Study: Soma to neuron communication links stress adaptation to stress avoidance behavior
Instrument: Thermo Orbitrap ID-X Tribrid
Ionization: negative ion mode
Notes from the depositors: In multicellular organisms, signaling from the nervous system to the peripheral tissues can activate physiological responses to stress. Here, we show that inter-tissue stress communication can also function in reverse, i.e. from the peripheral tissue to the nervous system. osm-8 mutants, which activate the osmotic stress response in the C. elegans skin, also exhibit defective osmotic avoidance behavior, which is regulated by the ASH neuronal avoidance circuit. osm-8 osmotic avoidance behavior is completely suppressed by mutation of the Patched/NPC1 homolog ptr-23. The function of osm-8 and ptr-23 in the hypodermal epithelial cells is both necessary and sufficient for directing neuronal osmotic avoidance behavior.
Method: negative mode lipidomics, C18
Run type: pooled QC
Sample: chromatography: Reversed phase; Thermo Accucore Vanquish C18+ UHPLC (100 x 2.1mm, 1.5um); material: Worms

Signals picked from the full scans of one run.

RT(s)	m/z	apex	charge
193	406.2957	6.8e4	-
193	345.1187	6.3e4	-
193	288.2924	6.3e4	-
193	462.2423	6.2e4	-
193	288.9940	6.0e4	-
193	535.3118	5.4e4	-
193	421.2440	5.1e4	-
193	529.3015	4.9e4	-
193	976.5384	4.8e4	-
195	666.3985	8.5e4	-
195	429.1761	7.3e4	-
195	353.1601	6.4e4	-
195	531.2441	6.1e4	-
195	436.3063	6.1e4	-
195	573.2913	5.6e4	-
195	441.2122	5.4e4	-
195	742.4294	5.1e4	-
196	411.2748	1.5e5	-
196	662.3647	1.2e5	-
196	531.2808	8.7e4	-
196	359.2435	6.5e4	-
196	416.2366	6.0e4	-
196	473.2023	5.7e4	-
196	497.3479	5.6e4	-
196	429.3216	5.0e4	-
196	507.2809	4.7e4	-
196	590.3800	4.7e4	-
196	469.3167	4.7e4	-
198	381.1405	3.5e5	1
198	669.4079	2.5e5	1
198	313.2746	2.5e5	-
198	513.3684	1.9e5	-
198	1115.7960	1.8e5	-
198	1108.7525	1.7e5	-
198	573.3898	1.6e5	-
198	506.3245	1.2e5	-
198	559.3127	7.6e4	-
198	443.1918	6.3e4	-
198	563.3606	5.1e4	-
198	543.2807	5.1e4	-
198	473.2176	4.9e4	-
199	402.2856	2.3e5	-
199	390.2856	7.5e4	-
199	401.2904	6.1e4	-
199	358.1948	4.9e4	-
201	310.2385	3.8e5	1
201	682.3925	9.7e4	-
201	298.2386	7.8e4	-
201	766.4502	6.7e4	-
202	447.0635	1.9e5	-
202	591.3020	6.6e4	-
202	281.1393	5.6e4	-
204	549.2550	4.7e4	-
205	678.3979	4.2e5	1
205	263.2014	2.1e5	-
205	560.2964	1.9e5	-
205	585.3295	7.2e4	-
205	447.2595	5.1e4	-
207	484.3309	1.9e5	-
207	693.0918	1.0e5	-
207	760.4396	7.0e4	-
207	367.2484	5.4e4	-
207	690.3980	5.2e4	-
208	399.2747	1.1e5	-
208	461.3115	9.1e4	-
208	429.2853	6.2e4	-
208	597.3129	5.2e4	-
210	382.2958	4.7e5	1
210	513.1285	2.0e5	-
210	575.0929	1.8e5	1
210	664.3826	1.6e5	1
210	341.2329	1.6e5	-
210	285.2434	1.5e5	-
210	319.2276	1.5e5	-
210	704.4136	1.4e5	-
210	621.3581	1.4e5	-
210	724.4400	1.2e5	-
210	550.3144	1.2e5	-
210	774.4554	1.1e5	-
210	624.3317	9.6e4	-
210	469.3166	6.5e4	-
210	531.3172	6.4e4	-
210	412.3509	6.0e4	-
210	551.2706	5.7e4	-
210	962.5578	5.6e4	-
210	487.2908	5.4e4	-
210	267.1599	4.9e4	-
211	435.1512	2.3e5	1
211	285.2069	2.2e5	-
211	606.3772	2.0e5	-
211	283.2277	1.9e5	-
211	355.2849	1.7e5	-
211	447.3114	1.0e5	-
211	507.3320	9.8e4	-
211	551.4314	8.5e4	-
211	355.2486	7.6e4	-
211	942.5329	6.5e4	-
211	562.3390	6.1e4	-
211	545.2599	5.6e4	-
213	325.2382	1.8e5	-
